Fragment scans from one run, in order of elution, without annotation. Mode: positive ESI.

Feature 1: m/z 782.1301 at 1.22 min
{144.0795, 100} / {161.1056, 24} / {622.0289, 24} / {145.0829, 14}

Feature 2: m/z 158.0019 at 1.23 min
{144.0794, 100} / {143.0709, 43} / {115.0549, 18} / {117.0672, 18} / {155.0590, 9} / {91.0529, 8} / {126.0453, 5} / {103.0538, 5}

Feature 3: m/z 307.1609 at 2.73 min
{251.0905, 100} / {175.0381, 35} / {207.0639, 27} / {293.0769, 16} / {147.0427, 16} / {278.0566, 15} / {177.0545, 14} / {147.1218, 9} / {295.0956, 5} / {236.0675, 5} / {145.0273, 5} / {119.0483, 5} / {208.0655, 4}

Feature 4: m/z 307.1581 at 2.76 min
{251.0904, 100} / {207.0644, 36} / {175.0380, 32} / {278.0560, 16} / {147.0415, 13} / {295.0963, 10} / {293.0819, 10} / {147.1237, 9} / {173.1033, 7} / {177.0536, 6} / {263.0692, 6} / {119.0479, 5} / {164.0436, 5}

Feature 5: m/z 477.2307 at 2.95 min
{477.2317, 100} / {221.0809, 11}

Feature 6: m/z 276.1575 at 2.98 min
{265.0868, 100} / {263.0699, 72} / {235.0746, 49} / {157.1083, 43} / {131.1288, 33} / {247.0731, 26} / {219.0789, 20} / {237.0898, 20} / {266.0852, 18} / {207.0797, 17} / {114.1022, 13} / {98.0605, 12} / {248.0785, 12} / {171.0458, 11} / {236.0821, 10} / {191.0840, 9} / {179.0836, 8} / {264.0702, 7} / {218.0705, 7} / {209.0982, 7} / {143.0497, 6} / {197.1038, 6} / {176.1081, 6} / {189.0666, 5} / {120.0567, 5} / {190.0733, 5} / {144.0541, 4}

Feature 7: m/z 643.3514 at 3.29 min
{643.3517, 100} / {602.0220, 28} / {429.2348, 26} / {284.1253, 19} / {155.0799, 12} / {603.0254, 8} / {257.1465, 5} / {186.1225, 5} / {187.1071, 4} / {582.0212, 4} / {275.1615, 4} / {242.1463, 3} / {146.1218, 3} / {197.1241, 3} / {430.2313, 3} / {438.2748, 3}

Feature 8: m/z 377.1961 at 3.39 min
{374.6902, 100} / {377.1947, 69} / {207.0533, 26} / {375.1945, 26} / {145.0171, 25} / {163.0255, 23} / {120.0791, 22} / {352.1717, 22} / {353.1823, 21} / {333.1203, 21} / {251.0812, 20} / {352.6755, 17} / {317.1591, 17}

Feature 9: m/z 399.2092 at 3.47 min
{399.2107, 100} / {396.7035, 76} / {396.1997, 50} / {397.2054, 25} / {207.0516, 23} / {374.6909, 20} / {349.1823, 15} / {361.1863, 14} / {393.2129, 12} / {251.0795, 11} / {374.1914, 10} / {263.0840, 10} / {233.0721, 9} / {145.0142, 9} / {152.0594, 9} / {305.1598, 9} / {217.1025, 8} / {351.1345, 7} / {163.0309, 7} / {219.0530, 7} / {245.9316, 6} / {307.1057, 6}

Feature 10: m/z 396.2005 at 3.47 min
{396.2000, 100} / {374.1873, 20} / {352.1734, 11} / {349.1855, 8} / {251.0816, 8} / {361.1865, 7} / {211.0910, 7} / {89.0580, 7} / {393.2047, 6} / {277.1003, 6} / {233.0707, 6} / {307.1062, 5} / {145.0172, 5} / {374.6922, 5} / {161.0657, 5} / {207.0530, 5} / {343.1655, 5} / {233.0981, 4} / {286.1382, 4} / {317.1575, 4} / {181.0349, 4} / {305.1557, 4} / {174.0728, 4} / {189.0437, 3} / {263.0790, 3} / {289.0946, 3} / {167.0615, 3} / {308.1479, 3} / {299.1399, 3} / {330.6641, 3}

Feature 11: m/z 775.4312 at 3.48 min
{775.4307, 100} / {133.0843, 1} / {330.1993, 1}

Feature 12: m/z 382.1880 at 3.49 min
{382.1862, 100} / {375.1950, 18} / {379.6818, 16} / {349.1860, 12} / {159.0071, 12} / {357.6667, 12}

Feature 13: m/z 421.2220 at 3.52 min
{421.2224, 100} / {418.7159, 42} / {418.2138, 36} / {294.1555, 21} / {419.2184, 15} / {396.1988, 11} / {305.1558, 9} / {349.1837, 9} / {180.0994, 9} / {393.2110, 9} / {251.0785, 8} / {396.7040, 7} / {295.1606, 7} / {233.0712, 6} / {361.1828, 6} / {207.0501, 6} / {277.0935, 6} / {145.0135, 6} / {189.0430, 5} / {293.1465, 5} / {286.1289, 4} / {397.2046, 4} / {405.2120, 4} / {317.1573, 4} / {166.0890, 3} / {89.0606, 3} / {263.0850, 3} / {289.0910, 3} / {163.0256, 3} / {395.1596, 3} / {375.1907, 3} / {419.7130, 3} / {352.6729, 3} / {133.0793, 3} / {193.0991, 2} / {374.6876, 2}

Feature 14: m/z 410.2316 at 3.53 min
{349.1824, 100} / {405.2099, 73} / {393.2063, 62} / {361.1796, 59} / {89.0602, 48} / {261.1289, 42} / {317.1571, 34} / {305.1533, 32} / {133.0807, 24} / {101.0611, 22} / {406.2081, 19} / {350.1812, 17} / {362.1820, 15} / {287.1390, 12} / {394.2124, 11}

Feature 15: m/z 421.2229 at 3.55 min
{421.2212, 100} / {418.7184, 56} / {418.2129, 18} / {180.0974, 17} / {233.0653, 12} / {419.2160, 11} / {349.1825, 10} / {207.0512, 9} / {122.0569, 8} / {305.1595, 8} / {294.1553, 8} / {263.0795, 8} / {189.0458, 7} / {261.1310, 6} / {396.7062, 6} / {251.0797, 6} / {89.0596, 6} / {299.1429, 5} / {405.2121, 5}

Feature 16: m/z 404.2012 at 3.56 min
{404.2015, 100} / {401.6926, 22} / {233.0630, 15} / {401.1927, 13} / {379.6782, 12} / {391.1988, 11}

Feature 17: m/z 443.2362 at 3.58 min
{443.2357, 100} / {440.2272, 45} / {440.7283, 34} / {441.2290, 8} / {393.2106, 7} / {437.2321, 5} / {418.2120, 5} / {418.7172, 5} / {349.1790, 5} / {305.1556, 4} / {405.2066, 4} / {251.0803, 4} / {361.1801, 3} / {277.1339, 3} / {233.0691, 3} / {343.1679, 3} / {277.0949, 3} / {89.0587, 2} / {396.1986, 2} / {317.1504, 2} / {261.1315, 2} / {419.2280, 2} / {321.1566, 2} / {207.0515, 2} / {263.0777, 2}

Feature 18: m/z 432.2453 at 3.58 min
{393.2081, 100} / {349.1841, 91} / {305.1544, 88} / {89.0588, 86} / {133.0845, 78} / {405.2087, 66} / {361.1835, 53} / {317.1575, 27} / {217.1043, 26} / {261.1302, 23} / {394.2127, 22} / {145.0860, 19} / {406.2133, 17} / {350.1884, 17} / {177.1126, 17} / {144.0723, 13} / {375.2093, 13} / {173.0741, 11} / {331.1727, 11}

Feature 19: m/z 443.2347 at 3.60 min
{443.2355, 100} / {440.2270, 60} / {440.7283, 30} / {441.2288, 16} / {418.2147, 16} / {418.7153, 10} / {393.2048, 10} / {349.1861, 9} / {437.2341, 9} / {305.1547, 8} / {233.0678, 8} / {317.1585, 5} / {405.2134, 5} / {133.0837, 4} / {255.1142, 4} / {145.0189, 4} / {89.0588, 4} / {361.1769, 4} / {251.0835, 4} / {277.0974, 4} / {321.1233, 4} / {189.0780, 3} / {100.9910, 3} / {307.1057, 3} / {207.0496, 3} / {299.1371, 3} / {219.0506, 3} / {365.1465, 3} / {263.0808, 3} / {167.0673, 3} / {278.0960, 3}

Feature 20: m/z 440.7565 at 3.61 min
{418.2205, 100} / {393.2118, 68} / {251.0802, 59} / {89.0590, 57} / {167.0671, 45} / {133.0808, 43}

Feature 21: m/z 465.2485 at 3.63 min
{465.2493, 100} / {462.2387, 48} / {462.7414, 31} / {463.2425, 10} / {440.2289, 9} / {393.2091, 7} / {349.1857, 5} / {405.2041, 5} / {437.2359, 5} / {361.1812, 4} / {449.2376, 4} / {305.1568, 3} / {233.0691, 3} / {440.7339, 3} / {133.0811, 3} / {89.0582, 3} / {463.7406, 2}

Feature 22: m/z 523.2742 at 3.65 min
{523.2711, 100} / {520.2637, 48} / {521.2676, 25} / {520.7656, 21} / {521.7731, 14} / {133.0863, 9} / {89.0589, 6} / {393.2082, 6} / {261.1297, 6} / {177.1107, 5} / {251.0812, 5} / {437.2361, 4} / {498.7516, 4} / {349.1819, 4} / {113.0580, 4} / {111.0405, 3} / {137.0550, 3} / {155.0690, 3}

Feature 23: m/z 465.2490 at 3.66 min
{465.2482, 100} / {462.2381, 43} / {462.7411, 31} / {463.2430, 14} / {437.2401, 8} / {207.0548, 6} / {440.2256, 6} / {449.2339, 6} / {133.0843, 5} / {277.0946, 5} / {393.2097, 4} / {251.0752, 4} / {217.0989, 4} / {405.2077, 4} / {349.1816, 3} / {394.2090, 3} / {89.0592, 3} / {361.1797, 3} / {189.0435, 2} / {351.1303, 2} / {211.0888, 2} / {166.0892, 2} / {305.1577, 2} / {101.0584, 2}

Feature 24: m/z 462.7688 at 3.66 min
{133.0865, 100} / {405.2086, 98} / {437.2340, 84} / {449.2324, 77} / {393.2101, 72} / {349.1837, 70} / {352.1709, 63}

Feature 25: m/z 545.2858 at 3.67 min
{545.2858, 100} / {542.2780, 37} / {542.7800, 28} / {543.2796, 22} / {543.7850, 8} / {349.1828, 4} / {133.0848, 4} / {251.0788, 3} / {305.1573, 3} / {521.2707, 3} / {437.2393, 3} / {520.2639, 3} / {393.2097, 3} / {261.1284, 2} / {520.7684, 2} / {321.1205, 2} / {233.0689, 2} / {375.1983, 2} / {481.2659, 2} / {217.1030, 2} / {155.0686, 2} / {498.2573, 2}

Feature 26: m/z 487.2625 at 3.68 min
{487.2621, 100} / {484.2535, 39} / {484.7544, 25} / {485.2552, 9} / {437.2377, 5} / {462.2369, 4} / {462.7396, 4} / {393.2051, 4} / {481.2646, 3} / {449.2396, 3} / {361.1779, 3} / {405.2070, 3} / {485.7599, 3} / {305.1562, 2} / {233.0681, 2} / {349.1833, 2} / {133.0837, 2} / {321.1180, 2} / {261.1263, 2}

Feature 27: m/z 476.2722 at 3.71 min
{229.1537, 100} / {120.0801, 49} / {219.1481, 15} / {230.1550, 13} / {437.2340, 13} / {133.0842, 12} / {70.0658, 12} / {393.2034, 10} / {449.2397, 10} / {89.0608, 10} / {438.2358, 8} / {349.1842, 7} / {361.1779, 5} / {144.0771, 5} / {305.1565, 5} / {177.1105, 5} / {261.1303, 4} / {405.2042, 4}

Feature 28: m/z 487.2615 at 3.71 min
{487.2608, 100} / {484.2498, 30} / {484.7540, 26} / {430.3331, 8} / {349.1872, 7} / {462.2388, 7} / {393.2076, 6} / {133.0848, 6} / {405.2142, 5} / {431.3351, 5} / {481.2619, 4} / {424.9924, 4} / {383.2869, 4} / {437.2366, 4} / {145.0961, 4} / {273.2217, 4}

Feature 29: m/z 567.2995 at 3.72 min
{567.2985, 100} / {564.2903, 34} / {564.7905, 24} / {565.2927, 16} / {535.7607, 13} / {565.7951, 8} / {536.2610, 5} / {526.7548, 5} / {457.2050, 4} / {133.0861, 3} / {536.7623, 3} / {393.2092, 3} / {542.2845, 3} / {89.0592, 3} / {261.1308, 3} / {349.1829, 3} / {481.2598, 2} / {457.7108, 2} / {305.1561, 2} / {527.2587, 2} / {542.7776, 2} / {527.7578, 2} / {437.2346, 1} / {277.0960, 1}

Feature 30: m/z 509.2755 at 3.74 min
{509.2742, 100} / {506.2660, 25} / {506.7668, 14} / {507.2702, 8} / {393.2076, 4} / {449.2357, 4} / {437.2344, 4} / {481.2584, 3} / {484.7545, 3} / {251.0798, 3} / {349.1821, 2} / {261.1286, 2} / {484.2553, 2} / {305.1575, 2} / {493.2704, 2} / {207.0562, 2} / {494.2705, 2} / {405.2094, 1} / {321.1208, 1} / {507.7664, 1} / {89.0587, 1} / {177.1129, 1} / {133.0836, 1} / {409.1756, 1} / {145.0133, 1} / {438.2361, 1} / {233.0641, 1} / {217.1034, 1}

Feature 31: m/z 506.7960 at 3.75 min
{481.2621, 100} / {393.2097, 74} / {484.7573, 73} / {484.2567, 62} / {449.2318, 57} / {437.2353, 53} / {349.1832, 48} / {493.2619, 46} / {394.2039, 32} / {133.0829, 31} / {277.0981, 31} / {261.1339, 30} / {233.0691, 30} / {177.1073, 27} / {343.1728, 26} / {218.0998, 24}

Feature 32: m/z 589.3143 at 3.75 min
{589.3123, 100} / {586.3035, 33} / {586.8036, 22} / {587.3080, 14} / {587.8083, 5} / {89.0591, 3} / {133.0847, 3} / {393.2054, 2} / {349.1823, 2} / {437.2375, 2} / {305.1554, 2} / {261.1314, 2} / {564.2897, 2} / {217.1048, 2} / {564.7900, 1} / {565.2914, 1}

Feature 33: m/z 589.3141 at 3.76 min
{589.3122, 100} / {586.3028, 34} / {586.8054, 22} / {587.3068, 13} / {133.0847, 4} / {393.2099, 3} / {89.0585, 3} / {481.2599, 3} / {437.2363, 3} / {305.1577, 3} / {349.1805, 2} / {177.1124, 2} / {261.1336, 2} / {564.2938, 2} / {217.1057, 2} / {277.0955, 1}

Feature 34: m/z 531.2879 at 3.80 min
{531.2889, 100} / {528.2802, 19} / {528.7823, 16} / {529.2812, 9} / {89.0605, 4} / {493.2641, 3} / {449.2357, 3} / {437.2342, 3} / {481.2588, 2} / {393.2122, 2} / {305.1568, 2} / {101.0589, 2} / {133.0840, 2} / {180.1020, 2}

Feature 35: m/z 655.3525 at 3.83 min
{655.3509, 100} / {652.3417, 25} / {652.8451, 20} / {653.3438, 10} / {133.0848, 7} / {177.1115, 4} / {653.8489, 4} / {437.2356, 3} / {481.2611, 3} / {89.0591, 3} / {305.1537, 2} / {393.2110, 2} / {217.1042, 2} / {131.0678, 1} / {195.1217, 1} / {287.1459, 1} / {243.1188, 1} / {419.2325, 1} / {349.1796, 1} / {482.2610, 1} / {525.2839, 1} / {526.2863, 1} / {261.1288, 1} / {327.1978, 1}

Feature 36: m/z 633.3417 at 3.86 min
{633.3383, 100} / {630.3292, 25} / {630.8334, 15} / {133.0849, 14} / {177.1109, 8} / {89.0600, 8} / {631.3347, 7} / {631.8365, 4} / {155.0684, 3} / {481.2605, 3} / {437.2392, 3} / {131.0706, 3} / {393.2097, 3} / {87.0452, 2} / {287.1483, 2} / {331.1732, 2} / {199.0966, 2} / {349.1822, 2} / {525.2897, 2} / {243.1188, 2} / {134.0880, 2} / {99.0446, 2} / {261.1306, 1} / {239.1467, 1} / {217.1031, 1} / {283.1749, 1} / {608.8161, 1} / {305.1559, 1} / {195.1214, 1} / {375.1975, 1} / {156.0746, 1} / {608.3170, 1} / {221.1403, 1} / {277.0939, 1} / {144.0763, 1} / {175.0948, 1}

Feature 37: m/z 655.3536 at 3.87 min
{655.3516, 100} / {652.3432, 27} / {652.8456, 18} / {653.3473, 12} / {133.0850, 6} / {653.8479, 3} / {393.2115, 3} / {437.2362, 3} / {89.0579, 3} / {481.2613, 2} / {525.2907, 2} / {305.1578, 1} / {349.1817, 1} / {111.0418, 1} / {177.1109, 1}

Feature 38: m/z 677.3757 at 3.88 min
{674.3563, 100} / {674.8577, 54} / {675.3586, 46} / {133.0859, 27} / {675.8605, 17} / {89.0593, 10} / {177.1115, 10} / {437.2300, 6} / {481.2591, 6} / {144.0783, 5} / {305.1587, 5} / {349.1833, 5} / {525.2924, 5} / {375.1978, 5} / {155.0707, 4} / {393.2108, 4}

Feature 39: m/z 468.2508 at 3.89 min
{344.1728, 100} / {285.1599, 22} / {345.1750, 20} / {343.1641, 17} / {468.2449, 4}

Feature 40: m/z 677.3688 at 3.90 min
{677.3654, 100} / {674.3552, 27} / {674.8576, 17} / {675.3603, 10} / {133.0840, 4} / {675.8615, 3} / {89.0591, 3} / {393.2089, 3} / {437.2345, 3} / {305.1577, 2} / {481.2589, 2} / {349.1822, 2} / {525.2916, 2} / {261.1287, 2} / {177.1103, 1}

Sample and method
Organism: Homo sapiens
Instrument: impact
Treatment: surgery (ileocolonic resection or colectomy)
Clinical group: Crohn's disease
Material: feces
Study: SEED Grants - IBD Fecal
